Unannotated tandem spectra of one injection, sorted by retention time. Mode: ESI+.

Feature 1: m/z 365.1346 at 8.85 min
115.081 / 108
158.041 / 80
232.170 / 100
239.238 / 100
256.716 / 96
294.964 / 120
349.143 / 88
363.172 / 128
363.209 / 120
365.139 / 1000

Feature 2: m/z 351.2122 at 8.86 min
145.117 / 211
181.084 / 266
196.882 / 202
223.093 / 220
264.198 / 211
289.145 / 220
290.280 / 156
333.305 / 248
349.205 / 156
351.216 / 1000

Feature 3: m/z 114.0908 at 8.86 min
79.050 / 363
114.092 / 1000

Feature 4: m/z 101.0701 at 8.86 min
100.958 / 216
101.073 / 1000
101.122 / 208

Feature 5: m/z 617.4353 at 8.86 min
163.110 / 170
171.121 / 176
173.156 / 227
231.148 / 182
333.165 / 307
361.205 / 188
371.235 / 170
533.199 / 170
615.274 / 170
617.444 / 1000

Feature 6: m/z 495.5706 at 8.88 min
179.127 / 140
261.090 / 117
281.131 / 140
325.291 / 117
329.113 / 129
338.149 / 158
477.366 / 175
493.504 / 134
493.535 / 111
495.570 / 1000

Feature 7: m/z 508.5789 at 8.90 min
129.059 / 158
134.063 / 107
193.123 / 124
228.215 / 119
265.092 / 107
265.134 / 124
267.146 / 107
331.198 / 198
465.373 / 119
508.581 / 1000

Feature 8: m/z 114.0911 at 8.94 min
114.092 / 1000

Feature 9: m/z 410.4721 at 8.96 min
89.064 / 436
101.056 / 218
115.077 / 227
173.075 / 227
175.191 / 227
203.128 / 236
365.303 / 245
388.132 / 236
408.335 / 200
410.469 / 1000

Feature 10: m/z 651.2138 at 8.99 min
125.098 / 179
167.110 / 184
195.106 / 179
197.030 / 184
251.070 / 184
337.103 / 1000
337.197 / 190
338.102 / 246
365.166 / 207
379.251 / 302

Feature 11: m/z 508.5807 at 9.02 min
225.108 / 131
250.256 / 136
267.157 / 136
281.144 / 150
283.184 / 127
302.806 / 99
327.759 / 99
394.044 / 127
492.547 / 131
508.582 / 1000

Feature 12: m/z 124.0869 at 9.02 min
123.093 / 95
123.872 / 37
124.086 / 1000
124.122 / 110

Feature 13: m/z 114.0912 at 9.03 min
113.073 / 164
114.053 / 138
114.070 / 195
114.092 / 1000

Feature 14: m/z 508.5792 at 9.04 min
95.050 / 152
177.117 / 128
193.119 / 147
255.262 / 128
256.259 / 114
312.189 / 152
327.258 / 152
365.131 / 123
505.341 / 133
508.580 / 1000

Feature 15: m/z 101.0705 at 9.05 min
101.052 / 144
101.071 / 1000

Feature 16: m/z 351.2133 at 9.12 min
118.095 / 100
124.089 / 178
197.024 / 122
292.162 / 117
332.826 / 72
333.211 / 117
333.292 / 222
335.250 / 94
349.193 / 300
351.212 / 1000

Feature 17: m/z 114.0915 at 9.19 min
114.030 / 193
114.091 / 1000
114.111 / 271

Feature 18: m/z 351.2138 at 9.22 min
101.058 / 180
113.058 / 180
151.108 / 150
189.157 / 233
203.071 / 195
221.139 / 353
349.201 / 556
349.275 / 195
349.383 / 203
351.216 / 1000

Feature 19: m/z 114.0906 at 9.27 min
102.509 / 197
114.091 / 1000

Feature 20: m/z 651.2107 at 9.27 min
97.064 / 191
117.094 / 179
157.115 / 191
173.154 / 185
177.165 / 191
337.105 / 1000
338.114 / 364
339.125 / 173
399.212 / 173
632.410 / 185

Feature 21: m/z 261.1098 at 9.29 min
95.085 / 275
148.170 / 55
175.154 / 275
208.146 / 165
225.150 / 239
233.903 / 202
243.120 / 193
243.169 / 211
245.127 / 239
261.112 / 1000

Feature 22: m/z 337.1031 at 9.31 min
115.113 / 43
123.062 / 29
124.164 / 35
163.072 / 47
221.155 / 30
265.192 / 26
317.206 / 23
319.298 / 35
335.191 / 34
337.105 / 1000

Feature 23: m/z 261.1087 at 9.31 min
101.060 / 198
164.078 / 147
175.858 / 102
243.132 / 112
259.098 / 66
261.110 / 1000

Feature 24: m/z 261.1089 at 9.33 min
199.129 / 281
200.137 / 228
217.116 / 184
225.153 / 158
227.166 / 140
261.111 / 1000

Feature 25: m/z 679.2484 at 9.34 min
140.076 / 198
307.227 / 158
336.188 / 153
337.104 / 706
338.109 / 175
365.135 / 1000
366.244 / 175
391.247 / 153
439.142 / 186
676.672 / 254

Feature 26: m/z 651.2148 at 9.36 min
119.098 / 144
176.139 / 113
191.902 / 113
261.221 / 120
337.107 / 1000
338.108 / 188
489.087 / 120
563.373 / 113
579.472 / 144
649.480 / 161

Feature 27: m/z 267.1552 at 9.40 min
140.064 / 110
155.105 / 68
207.139 / 93
226.203 / 78
249.157 / 217
249.203 / 93
250.147 / 82
251.203 / 60
265.179 / 89
267.158 / 1000

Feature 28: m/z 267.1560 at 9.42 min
78.102 / 111
154.168 / 115
224.108 / 107
226.247 / 102
249.148 / 193
249.193 / 90
250.143 / 94
265.146 / 86
267.155 / 1000

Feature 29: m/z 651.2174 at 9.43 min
115.074 / 144
117.070 / 149
117.095 / 167
155.013 / 191
291.213 / 140
331.218 / 144
337.105 / 1000
338.109 / 279
380.247 / 209
613.329 / 172

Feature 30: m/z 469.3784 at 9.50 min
200.099 / 359
218.128 / 406
225.116 / 391
263.129 / 453
271.041 / 375
313.227 / 391
366.273 / 531
369.263 / 453
467.417 / 547
469.374 / 1000

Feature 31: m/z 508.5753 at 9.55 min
85.106 / 168
101.000 / 149
173.137 / 130
251.120 / 193
265.139 / 230
268.147 / 193
273.110 / 161
469.384 / 199
491.300 / 161
508.579 / 1000

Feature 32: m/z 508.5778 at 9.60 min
184.215 / 221
190.894 / 221
267.166 / 191
268.124 / 162
268.268 / 169
325.182 / 184
337.045 / 162
342.014 / 169
469.376 / 243
508.580 / 1000

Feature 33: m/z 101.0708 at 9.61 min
85.695 / 185
101.070 / 1000

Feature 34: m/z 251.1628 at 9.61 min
107.085 / 268
117.091 / 143
123.110 / 322
133.100 / 125
193.190 / 232
207.098 / 214
215.183 / 232
251.160 / 1000

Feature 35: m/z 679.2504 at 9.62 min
261.146 / 214
267.147 / 200
337.104 / 614
338.106 / 264
365.137 / 1000
366.140 / 564
366.322 / 221
379.252 / 243
492.551 / 271
677.174 / 214

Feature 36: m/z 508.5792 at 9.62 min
95.085 / 179
104.101 / 145
109.102 / 156
167.068 / 162
243.295 / 151
251.123 / 218
271.267 / 151
318.792 / 156
339.140 / 134
508.579 / 1000

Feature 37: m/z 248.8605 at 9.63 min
80.934 / 806
80.946 / 742
101.058 / 1000
124.084 / 968
125.071 / 871
189.077 / 839
190.119 / 903
191.126 / 806

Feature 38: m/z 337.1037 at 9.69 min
101.092 / 31
163.104 / 27
267.150 / 25
300.125 / 39
317.343 / 24
325.933 / 9
332.150 / 27
335.177 / 135
335.215 / 39
337.103 / 1000

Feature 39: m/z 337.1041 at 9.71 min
141.088 / 28
268.170 / 45
278.990 / 34
281.133 / 34
292.151 / 30
301.248 / 37
319.198 / 38
319.280 / 30
335.183 / 60
337.103 / 1000

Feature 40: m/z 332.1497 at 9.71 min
97.064 / 286
145.104 / 248
149.059 / 1000
150.060 / 276
190.097 / 276
251.164 / 219
258.841 / 238
289.143 / 209
303.148 / 362
330.189 / 200

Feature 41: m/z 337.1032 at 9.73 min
84.047 / 55
169.115 / 37
180.882 / 48
268.163 / 47
277.090 / 47
302.189 / 38
335.129 / 56
335.181 / 78
335.211 / 40
337.103 / 1000

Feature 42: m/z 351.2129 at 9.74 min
151.095 / 122
153.084 / 177
173.153 / 122
176.072 / 122
231.186 / 182
267.111 / 138
315.222 / 133
333.225 / 138
349.198 / 420
351.210 / 1000

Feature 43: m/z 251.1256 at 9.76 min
101.048 / 209
135.118 / 273
137.100 / 218
147.110 / 173
189.116 / 136
207.104 / 173
215.145 / 227
251.127 / 1000

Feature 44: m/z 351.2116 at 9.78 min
115.115 / 195
151.102 / 135
183.214 / 238
256.064 / 146
261.146 / 151
281.180 / 146
283.133 / 124
329.986 / 178
349.197 / 238
351.213 / 1000

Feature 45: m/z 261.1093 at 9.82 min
82.944 / 77
90.974 / 55
120.086 / 68
197.116 / 55
203.062 / 77
220.911 / 74
225.149 / 74
227.163 / 96
261.109 / 1000

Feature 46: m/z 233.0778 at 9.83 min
80.949 / 116
192.107 / 157
192.963 / 151
233.080 / 1000

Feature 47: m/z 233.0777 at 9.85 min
233.013 / 139
233.078 / 1000
233.119 / 361
233.213 / 126

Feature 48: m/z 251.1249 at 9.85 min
80.949 / 172
82.922 / 121
93.072 / 103
193.188 / 181
234.117 / 276
251.123 / 1000

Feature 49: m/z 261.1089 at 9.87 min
125.107 / 58
159.093 / 81
184.099 / 79
207.138 / 68
209.155 / 79
219.118 / 58
225.148 / 73
226.987 / 84
243.165 / 60
261.108 / 1000

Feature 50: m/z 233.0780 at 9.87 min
107.967 / 133
175.119 / 128
191.905 / 133
192.107 / 96
215.060 / 122
233.081 / 1000

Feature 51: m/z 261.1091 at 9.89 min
201.174 / 112
205.085 / 72
207.106 / 66
207.138 / 92
209.166 / 80
216.989 / 69
228.165 / 57
261.109 / 1000

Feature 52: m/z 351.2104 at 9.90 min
103.078 / 202
250.155 / 264
283.163 / 225
293.170 / 209
303.821 / 202
313.157 / 233
333.290 / 217
349.196 / 310
349.233 / 240
351.215 / 1000

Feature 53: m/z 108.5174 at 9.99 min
74.994 / 141
87.005 / 149
89.005 / 192
90.008 / 141
90.950 / 141
97.009 / 133
98.012 / 1000
100.031 / 177
101.040 / 153
106.014 / 149

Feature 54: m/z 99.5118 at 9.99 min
75.933 / 343
84.997 / 589
87.003 / 534
88.002 / 562
88.024 / 1000
88.996 / 466
92.947 / 438
97.010 / 438
98.008 / 644

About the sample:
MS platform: maXis
Sample: method: reverse phase C18, positive ESI, Maxis Impact II; run type: blank
Project: Lululemon clothes study
